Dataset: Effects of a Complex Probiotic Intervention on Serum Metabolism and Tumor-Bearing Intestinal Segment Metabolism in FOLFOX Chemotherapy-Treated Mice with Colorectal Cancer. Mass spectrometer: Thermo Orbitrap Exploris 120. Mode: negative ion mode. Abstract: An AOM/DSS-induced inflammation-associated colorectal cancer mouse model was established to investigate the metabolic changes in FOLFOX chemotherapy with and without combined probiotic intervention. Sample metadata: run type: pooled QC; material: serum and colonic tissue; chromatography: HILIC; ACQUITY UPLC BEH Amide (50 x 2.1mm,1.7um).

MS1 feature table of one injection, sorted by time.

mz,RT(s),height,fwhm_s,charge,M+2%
175.097,34,2.3e5,5,-,-
131.993,34,2.1e5,24,-,-
871.574,34,1.6e6,3,1,16
890.590,34,1.1e6,3,-,-
850.595,34,9.9e5,3,1,-
848.578,34,8.1e5,3,1,-
145.086,34,7.8e5,5,-,-
916.577,34,6.4e5,3,1,-
936.520,34,5.3e5,9,-,-
80.279,34,5.1e5,3,-,-
209.031,34,4.6e5,5,-,-
964.555,34,4.4e5,3,-,-
490.292,34,4.1e5,4,-,-
285.206,34,3.7e5,9,-,-
355.248,34,3.4e5,6,-,-
978.567,34,3.4e5,3,1,-
523.244,34,3.3e5,9,-,-
287.222,34,3.2e5,4,-,-
994.562,34,2.9e5,5,-,-
151.039,34,2.8e5,8,-,-
255.123,34,2.5e5,5,-,-
227.128,34,1.9e5,11,-,-
356.101,34,1.7e5,3,-,-
826.595,35,1.2e6,4,1,-
760.526,35,9.5e5,3,1,-
954.568,35,7.0e5,5,1,-
147.011,35,7.0e5,8,-,-
85.837,35,7.0e5,3,-,-
896.637,35,6.9e5,3,-,-
798.540,35,6.0e5,3,1,-
96.512,35,5.1e5,3,-,-
912.521,35,4.3e5,10,-,-
855.584,35,4.2e5,4,-,-
508.302,35,4.1e5,4,-,-
854.584,35,3.8e5,3,-,-
85.948,35,3.6e5,3,-,-
86.061,35,3.5e5,3,-,-
867.547,35,3.2e5,3,-,-
260.033,35,1.9e5,5,-,-
736.526,36,1.5e6,4,1,-
83.170,36,1.5e6,4,-,-
843.547,36,1.5e6,4,1,-
937.555,36,1.2e6,5,-,-
938.541,36,1.1e6,7,-,-
744.494,36,1.0e6,3,1,-
80.391,36,1.0e6,4,-,-
939.570,36,9.7e5,5,-,-
450.357,36,9.3e5,3,-,-
83.058,36,9.1e5,3,-,-
301.103,36,8.3e5,3,-,-
940.555,36,7.8e5,7,-,-
93.398,36,7.8e5,4,-,-
970.562,36,7.3e5,9,-,-
838.558,36,7.2e5,4,1,-
83.394,36,7.1e5,3,-,-
928.552,36,7.0e5,3,1,-
180.015,36,6.7e5,5,-,-
83.282,36,6.5e5,3,-,-
321.090,36,6.0e5,5,-,-
142.060,36,5.8e5,3,-,-
734.509,36,5.7e5,3,1,-
941.582,36,5.6e5,5,-,-
828.609,36,5.5e5,3,1,-
732.494,36,5.4e5,3,-,-
304.077,36,5.3e5,4,-,-
911.535,36,5.1e5,4,-,-
952.552,36,5.1e5,3,-,-
920.525,36,4.9e5,4,1,-
810.505,36,4.8e5,3,1,-
1102.761,36,4.7e5,4,-,-
922.538,36,4.6e5,5,1,-
972.575,36,4.6e5,10,-,-
963.569,36,3.9e5,5,-,-
393.227,36,3.9e5,21,-,-
93.509,36,3.7e5,3,-,-
956.584,36,3.7e5,3,-,-
924.555,36,3.5e5,3,-,-
83.506,36,3.3e5,3,-,-
183.102,36,2.7e5,9,-,-
935.537,36,2.1e5,3,-,-
785.506,36,2.0e5,5,-,-
502.292,36,1.7e5,8,-,-
134.047,36,1.4e5,3,-,-
720.494,36,1.7e6,4,1,-
786.504,36,1.2e6,5,1,-
155.020,36,1.2e6,6,-,-
109.040,36,8.8e5,15,-,-
708.495,36,6.1e5,3,1,-
718.478,36,4.2e5,3,-,-
132.048,36,3.2e5,4,-,-
87.838,36,3.0e5,4,-,-
145.050,36,2.6e5,3,-,-
495.307,36,2.1e5,3,-,-
225.025,36,1.4e5,4,-,-
804.611,37,1.4e6,6,1,-
913.554,37,1.4e6,5,1,29
794.572,37,1.2e6,5,1,-
1074.735,37,8.3e5,4,1,59
493.291,37,8.3e5,5,1,-
896.526,37,7.6e5,4,1,-
802.597,37,7.5e5,5,1,-
85.171,37,6.9e5,5,-,-
847.579,37,6.1e5,13,-,-
233.117,37,5.8e5,6,-,-
1100.747,37,5.5e5,4,1,-
202.090,37,5.3e5,5,-,-
84.723,37,5.2e5,4,-,-
1098.733,37,3.7e5,3,-,-
830.584,37,3.6e5,5,1,-
84.947,37,3.4e5,4,-,-
85.283,37,3.0e5,4,-,-
800.580,37,2.6e5,4,-,-
93.846,37,2.6e5,5,-,-
163.025,37,2.5e5,5,-,-
84.835,37,2.4e5,3,-,-
93.622,37,2.2e5,3,-,-
496.245,37,1.8e5,9,-,-
85.059,37,1.7e5,3,-,-
698.510,38,1.8e6,5,1,-
533.287,38,1.5e6,5,1,-
736.489,38,1.1e6,5,1,-
814.558,38,9.9e5,7,1,-
479.276,38,9.4e5,14,-,-
535.302,38,7.0e5,4,1,-
90.731,38,6.6e5,7,-,-
387.193,38,6.3e5,6,-,-
339.057,38,6.3e5,3,-,-
90.955,38,5.6e5,7,-,-
760.489,38,5.3e5,4,1,-
467.276,38,4.9e5,5,-,-
953.550,38,4.8e5,9,-,-
82.057,38,3.3e5,4,-,-
455.227,38,3.1e5,3,-,-
90.842,38,3.0e5,6,-,-
537.318,38,2.9e5,4,-,-
696.494,38,2.9e5,4,-,-
401.238,38,2.6e5,3,-,-
477.260,38,2.6e5,8,-,-
1118.758,38,2.6e5,3,-,-
454.225,38,2.5e5,3,-,-
293.095,38,2.5e5,4,-,-
981.581,38,2.4e5,7,-,-
633.859,38,2.4e5,5,2,-
329.232,38,1.7e6,7,1,-
315.195,38,1.4e6,7,1,-
821.561,38,1.2e6,11,-,-
179.034,38,6.7e5,5,-,-
957.582,38,6.5e5,5,1,-
672.495,38,5.9e5,6,-,-
307.094,38,5.7e5,3,-,-
712.489,38,4.8e5,7,-,-
300.038,38,4.0e5,9,-,-
956.550,38,2.7e5,9,-,-
91.066,38,2.5e5,5,-,-
271.206,38,2.4e5,4,-,-
257.138,38,2.3e5,5,-,-
177.990,38,1.8e5,27,-,-
383.242,39,1.0e6,5,1,-
256.076,39,6.3e5,10,2,-
804.570,39,4.7e5,7,1,-
446.238,39,3.1e5,4,-,-
634.865,39,2.8e5,5,2,-
201.149,39,2.2e5,5,-,-
189.128,39,1.9e5,5,-,-
159.102,40,1.6e6,5,1,-
475.199,40,4.0e5,5,-,-
324.217,40,3.2e5,4,-,-
802.553,40,2.5e5,4,1,-
87.840,40,2.1e5,5,-,-
114.936,40,1.8e5,6,-,-
823.569,40,1.7e5,9,-,-
812.540,40,1.7e5,3,-,-
674.510,40,1.6e5,4,-,-
157.086,40,7.1e5,6,-,-
119.036,40,6.8e5,3,-,-
88.040,40,3.8e5,42,-,-
776.579,40,3.3e5,5,1,-
392.227,40,2.8e5,6,-,-
103.035,40,2.5e5,23,-,-
263.042,40,2.1e5,7,-,-
891.571,40,1.9e5,4,-,-
349.201,40,1.6e5,3,-,-
287.087,41,1.0e6,3,-,-
290.062,41,9.0e5,4,-,-
525.232,41,6.2e5,10,1,-
920.545,41,1.8e5,7,-,-
713.493,41,1.7e5,5,-,-
337.310,41,1.7e5,5,-,-
898.575,41,1.5e5,5,-,-
542.259,42,1.6e6,7,1,-
716.520,42,1.5e6,8,1,13
819.549,42,1.1e6,12,1,-
494.273,42,8.8e5,10,-,-
822.565,42,6.0e5,9,-,-
688.490,42,5.4e5,7,1,-
472.290,42,5.0e5,10,-,-
795.545,42,5.0e5,9,1,-
778.556,42,5.0e5,5,-,-
948.578,42,4.1e5,7,-,-
470.274,42,4.1e5,8,-,-
397.258,42,3.8e5,9,-,-
133.050,42,3.5e5,6,-,-
239.128,42,3.5e5,5,-,-
518.273,42,3.2e5,6,-,-
446.274,42,3.0e5,8,-,-
474.306,42,3.0e5,5,-,-
320.097,42,2.6e5,14,-,-
152.986,42,2.5e5,4,-,-
257.175,42,2.2e5,5,-,-
907.567,42,2.2e5,7,-,-
686.474,42,1.6e5,6,-,-
511.303,42,1.7e6,9,1,-
151.061,42,1.6e6,5,-,-
389.268,42,1.6e6,4,1,-
130.014,42,8.1e5,21,-,-
98.024,42,8.0e5,44,-,-
225.112,42,6.5e5,5,-,-
793.535,42,6.3e5,9,1,-
148.040,42,5.8e5,25,-,-
325.183,42,5.7e5,25,-,-
381.125,42,5.0e5,5,-,-
449.289,42,4.0e5,4,-,-
905.551,42,4.0e5,8,1,-
933.585,42,3.8e5,10,-,-
931.571,42,3.5e5,11,-,-
439.231,42,3.2e5,3,-,-
934.565,42,2.7e5,11,-,-
294.046,42,2.6e5,9,-,-
322.113,42,2.4e5,6,-,-
411.273,42,2.3e5,4,-,-
161.081,42,2.3e5,10,-,-
191.013,42,2.3e5,25,-,-
318.129,42,2.1e5,3,-,-
333.279,42,1.9e5,5,-,-
455.263,42,1.5e5,9,-,-
224.067,42,1.5e5,11,-,-
367.098,43,1.8e6,5,-,-
191.038,43,1.5e6,14,-,-
279.080,43,8.8e5,5,-,-
764.544,43,8.3e5,5,-,-
293.050,43,5.3e5,7,-,-
392.118,43,3.3e5,4,-,-
930.576,43,3.3e5,9,-,-
296.991,43,3.2e5,13,-,-
315.082,43,3.1e5,3,-,-
495.255,43,3.0e5,14,-,-
304.102,43,2.7e5,5,-,-
297.065,43,2.3e5,3,-,-
904.556,43,2.0e5,7,-,-
496.272,43,1.9e5,9,-,-
120.979,43,1.9e5,20,-,-
295.030,43,1.8e5,9,-,-
354.081,43,1.7e5,10,-,-
338.054,43,1.7e5,9,-,-
484.217,43,1.6e5,5,-,-
380.045,43,1.4e5,3,-,-
177.040,44,1.6e6,8,-,-
205.028,44,1.5e6,23,1,-
846.577,44,6.0e5,6,-,-
433.217,44,5.2e5,5,-,-
112.004,44,3.9e5,29,-,-
932.587,44,3.5e5,13,-,-
701.312,44,3.3e5,9,-,-
537.287,44,2.7e5,6,-,-
923.594,44,2.7e5,7,-,-
495.276,44,2.7e5,11,-,-
921.581,44,2.7e5,7,1,-
122.981,44,2.3e5,8,-,-
303.071,44,1.8e5,4,-,-
895.550,44,1.7e5,4,-,-
971.594,44,1.7e5,7,-,-
355.248,44,1.6e5,6,-,-
870.580,44,1.6e5,5,-,-
236.019,44,1.5e5,13,-,-
229.012,44,1.5e5,9,-,-
118.014,44,1.1e6,19,-,-
250.056,44,1.0e6,16,-,-
91.055,44,9.1e5,5,-,-
172.024,44,7.4e5,9,-,-
135.045,44,6.6e5,5,-,-
314.017,44,5.6e5,11,-,-
543.241,44,5.1e5,10,1,-
947.599,44,4.1e5,9,-,-
209.012,44,2.0e5,10,-,-
280.066,44,2.0e5,17,-,-
470.122,44,1.9e5,6,-,-
154.014,44,1.7e5,11,-,-
975.626,44,1.5e5,3,-,-
130.022,45,6.4e5,19,-,-
249.062,45,6.3e5,5,-,-
949.612,45,4.6e5,7,1,-
471.106,45,3.3e5,8,-,-
260.040,45,3.1e5,6,-,-
326.087,45,3.0e5,4,-,-
192.039,45,2.7e5,9,-,-
699.297,45,2.6e5,9,-,-
906.535,45,2.6e5,7,-,-
513.200,45,2.4e5,7,-,-
872.596,45,1.7e5,5,-,-
87.045,46,7.5e5,3,-,-
262.027,46,7.0e5,7,-,-
183.015,46,6.8e5,18,-,-
211.133,46,5.9e5,3,-,-
187.133,46,4.8e5,7,-,-
170.996,46,4.0e5,5,-,-
80.965,46,3.7e5,11,-,-
363.066,46,3.3e5,10,-,-
363.049,46,2.5e5,5,-,-
94.029,46,1.7e5,20,-,-
424.132,46,1.7e5,4,-,-
145.014,46,1.1e6,22,-,-
88.004,46,1.1e6,24,-,-
175.024,46,6.1e5,19,-,-
481.256,46,5.4e5,21,1,-
162.040,46,5.4e5,12,-,-
674.314,46,4.7e5,11,-,-
97.004,46,4.6e5,31,-,-
112.012,46,2.3e5,18,-,-
908.548,46,2.3e5,8,-,-
197.006,46,1.9e5,9,-,-
283.006,46,1.8e5,6,-,-
703.328,46,1.7e5,10,-,-
565.300,46,1.7e5,3,-,-
675.297,47,1.5e6,13,1,8
85.029,47,1.5e6,22,-,-
169.011,47,4.2e5,11,-,-
128.035,47,3.5e5,23,-,-
346.040,47,3.3e5,13,-,-
72.993,47,3.2e5,33,-,-
316.005,47,2.8e5,12,-,-
333.279,47,1.9e5,5,-,-
304.028,47,1.8e5,7,-,-
329.028,47,1.7e5,7,-,-
87.013,47,1.7e5,9,-,-
487.271,47,1.5e5,3,-,-
87.012,48,4.2e5,6,-,-
275.040,48,2.0e5,11,-,-
174.991,48,1.9e5,24,-,-
114.935,48,1.8e5,10,-,-
366.038,48,3.4e5,13,-,-
428.085,48,3.0e5,15,-,-
673.282,48,2.9e5,13,-,-
386.032,48,2.8e5,16,-,-
375.183,48,2.0e5,19,-,-
471.310,48,1.7e5,13,-,-
415.178,49,9.7e5,3,-,-
469.225,49,3.8e5,4,-,-
468.258,49,2.5e5,8,-,-
312.986,49,1.8e5,5,-,-
120.020,49,1.5e5,23,-,-
465.284,50,7.6e5,4,-,-
413.162,50,5.1e5,3,-,-
145.086,50,2.4e5,7,-,-
175.013,50,2.3e5,11,-,-
305.012,50,2.3e5,9,-,-
143.071,50,1.9e5,13,-,-
426.029,50,1.9e5,5,-,-
596.305,50,1.7e5,3,-,-
281.050,50,1.5e5,15,-,-
389.057,50,8.7e5,5,1,-
567.297,50,8.6e5,3,1,-
485.220,50,7.8e5,3,-,-
198.028,50,7.6e5,5,-,-
83.013,50,7.5e5,21,-,-
330.012,50,5.7e5,11,-,-
405.263,50,3.4e5,5,-,-
410.055,50,2.7e5,5,-,-
307.029,50,2.7e5,5,-,-
668.302,50,2.7e5,11,-,-
121.999,50,2.4e5,5,-,-
97.040,50,2.4e5,25,-,-
287.006,50,2.0e5,9,-,-
288.011,50,1.8e5,17,-,-
671.301,50,1.8e5,15,-,-
272.933,50,1.7e5,15,-,-
292.030,50,1.7e5,13,-,-
956.606,50,1.5e5,3,-,-
212.017,50,1.4e5,15,-,-
383.045,51,1.4e6,13,1,-
282.008,51,9.0e5,5,-,-
154.025,51,8.7e5,6,-,-
290.944,51,8.4e5,13,-,-
381.030,51,6.9e5,14,-,-
417.051,51,6.0e5,4,-,-
393.028,51,5.3e5,5,-,-
297.982,51,4.4e5,5,-,-
433.025,51,3.9e5,4,-,-
312.002,51,2.5e5,11,-,-
561.253,51,2.4e5,12,-,-
358.006,51,2.2e5,5,-,-
502.141,51,2.2e5,5,-,-
321.082,51,2.1e5,13,-,-
280.029,51,2.0e5,13,-,-
402.007,51,2.0e5,15,-,-
241.046,51,1.4e5,15,-,-
663.267,52,5.9e5,3,1,-
369.006,52,3.6e5,15,-,-
409.002,52,3.3e5,5,-,-
384.980,52,1.9e5,13,-,-
288.928,52,1.7e5,18,-,-
